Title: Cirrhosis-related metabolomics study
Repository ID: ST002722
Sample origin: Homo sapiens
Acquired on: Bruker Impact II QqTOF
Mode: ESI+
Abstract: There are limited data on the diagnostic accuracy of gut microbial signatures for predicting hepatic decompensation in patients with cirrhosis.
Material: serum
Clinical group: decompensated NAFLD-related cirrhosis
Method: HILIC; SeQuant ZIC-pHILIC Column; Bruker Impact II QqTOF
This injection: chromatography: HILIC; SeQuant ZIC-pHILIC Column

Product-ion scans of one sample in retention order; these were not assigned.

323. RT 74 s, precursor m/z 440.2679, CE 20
{"masses": [327.2313], "heights": [100]}

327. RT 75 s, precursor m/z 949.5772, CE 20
{"masses": [475.2982,476.3011,949.5803,419.2337], "heights": [100,31,27,19]}

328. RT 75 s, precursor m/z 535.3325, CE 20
{"masses": [475.2994,363.1724,419.2308], "heights": [100,75,68]}

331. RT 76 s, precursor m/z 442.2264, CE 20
{"masses": [327.2307,328.2340,329.2474,347.3135,71.0853,309.2210,159.1154,89.0590], "heights": [100,39,32,20,15,15,13,12]}

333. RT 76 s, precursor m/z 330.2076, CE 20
{"masses": [91.0536], "heights": [100]}

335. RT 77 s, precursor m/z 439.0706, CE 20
{"masses": [327.2303,328.2331,309.2212], "heights": [100,12,12]}

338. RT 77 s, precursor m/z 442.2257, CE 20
{"masses": [327.2307,329.2467,328.2316,309.2202,159.1171,71.0852], "heights": [100,22,18,10,8,7]}

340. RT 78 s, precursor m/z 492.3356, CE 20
{"masses": [475.2971,363.1710,419.2344,476.2998,420.2375,364.1759,307.1096,477.3058], "heights": [100,72,50,28,15,14,9,6]}

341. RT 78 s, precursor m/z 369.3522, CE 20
{"masses": [369.3523,147.1165], "heights": [100,31]}

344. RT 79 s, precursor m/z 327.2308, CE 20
{"masses": [91.0536,327.2308], "heights": [100,94]}

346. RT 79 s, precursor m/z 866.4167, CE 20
{"masses": [442.2252,327.2300,443.2287,444.2359,328.2329,362.2669,329.2470,445.2438], "heights": [100,63,27,19,16,9,9,6]}

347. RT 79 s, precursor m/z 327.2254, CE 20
{"masses": [327.2326], "heights": [100]}

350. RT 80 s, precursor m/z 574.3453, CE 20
{"masses": [539.3019], "heights": [100]}

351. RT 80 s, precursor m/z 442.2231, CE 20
{"masses": [327.2311,328.2342,329.2456,159.1165,147.1160,309.2212,330.2507], "heights": [100,23,15,7,7,6,5]}

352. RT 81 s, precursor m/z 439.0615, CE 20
{"masses": [327.2308,155.0095,159.1154,421.2734,309.2188,328.2315,145.0996,202.9996], "heights": [100,17,10,9,8,7,6,6]}

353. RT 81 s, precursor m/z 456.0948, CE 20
{"masses": [202.9997,405.0643,135.0426,301.0365], "heights": [100,73,70,68]}

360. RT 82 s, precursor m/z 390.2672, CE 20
{"masses": [126.0214,390.2684], "heights": [100,66]}

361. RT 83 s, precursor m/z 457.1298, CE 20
{"masses": [202.9998,405.0628], "heights": [100,61]}

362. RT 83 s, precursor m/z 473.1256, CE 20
{"masses": [301.0368,202.9993,271.0251,363.1693], "heights": [100,77,49,23]}

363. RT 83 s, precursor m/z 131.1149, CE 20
{"masses": [86.0961], "heights": [100]}

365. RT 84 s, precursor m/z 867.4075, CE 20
{"masses": [442.2261,327.2317,443.2275,444.2389,328.2348,362.2697,329.2446,786.4659], "heights": [100,82,30,23,16,15,12,5]}

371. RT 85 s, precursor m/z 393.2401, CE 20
{"masses": [155.0092], "heights": [100]}

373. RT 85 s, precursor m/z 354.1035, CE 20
{"masses": [274.1413,354.0990], "heights": [100,94]}

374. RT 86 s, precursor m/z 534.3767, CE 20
{"masses": [114.0658], "heights": [100]}

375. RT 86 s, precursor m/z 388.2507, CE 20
{"masses": [126.0218], "heights": [100]}

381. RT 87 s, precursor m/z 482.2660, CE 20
{"masses": [155.0097,90.0545], "heights": [100,69]}

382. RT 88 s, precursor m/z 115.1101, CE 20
{"masses": [72.0804,70.0650], "heights": [100,58]}

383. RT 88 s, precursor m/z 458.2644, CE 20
{"masses": [155.0089], "heights": [100]}

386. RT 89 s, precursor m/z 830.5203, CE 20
{"masses": [393.2387,410.2666,436.2817,421.2694,419.2560,438.2983,437.2846,411.2701,394.2428,155.0088,420.2573,813.5024], "heights": [100,78,67,53,48,41,29,27,17,16,13,12]}

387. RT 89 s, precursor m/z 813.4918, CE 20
{"masses": [393.2397,421.2726,419.2532,155.0089,394.2416,813.5018,422.2708,811.4932,420.2575,265.2486], "heights": [100,57,51,44,26,25,18,16,14,13]}

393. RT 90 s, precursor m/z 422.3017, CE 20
{"masses": [155.0091,98.9833,405.2764,97.1015,111.1163,407.2531,83.0854,171.1365,71.0852,125.1321,69.0700], "heights": [100,25,16,15,12,12,10,8,7,7,6]}

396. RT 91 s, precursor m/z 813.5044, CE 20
{"masses": [393.2384,421.2710,155.0094,419.2559,394.2432,422.2717,813.5014,420.2563,265.2498,410.2663,811.4916], "heights": [100,60,53,44,26,20,17,17,14,11,11]}

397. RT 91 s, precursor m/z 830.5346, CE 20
{"masses": [393.2389,410.2676,436.2811,419.2539,438.2973,421.2708,411.2689,394.2454,155.0091,437.2852,813.4998,420.2610,439.3033,422.2745,814.4921,811.4899], "heights": [100,84,73,65,63,46,35,28,25,23,20,17,16,14,14,13]}

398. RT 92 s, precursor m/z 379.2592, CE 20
{"masses": [155.0105,126.0215,365.2065,98.9831], "heights": [100,63,52,30]}

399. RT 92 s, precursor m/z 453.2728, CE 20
{"masses": [393.2383,155.0104], "heights": [100,96]}

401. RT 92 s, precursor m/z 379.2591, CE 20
{"masses": [155.0092,98.9841,126.0210,365.2079], "heights": [100,36,34,32]}

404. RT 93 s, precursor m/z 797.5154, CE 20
{"masses": [393.2397,410.2645,155.0094,405.2755,785.4578], "heights": [100,67,36,13,13]}

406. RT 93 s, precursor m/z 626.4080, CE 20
{"masses": [410.2658], "heights": [100]}

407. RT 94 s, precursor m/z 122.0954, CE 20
{"masses": [122.0961], "heights": [100]}

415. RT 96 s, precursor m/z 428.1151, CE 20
{"masses": [206.0468,223.0735,207.0497,208.0426,119.0844], "heights": [100,58,10,6,5]}
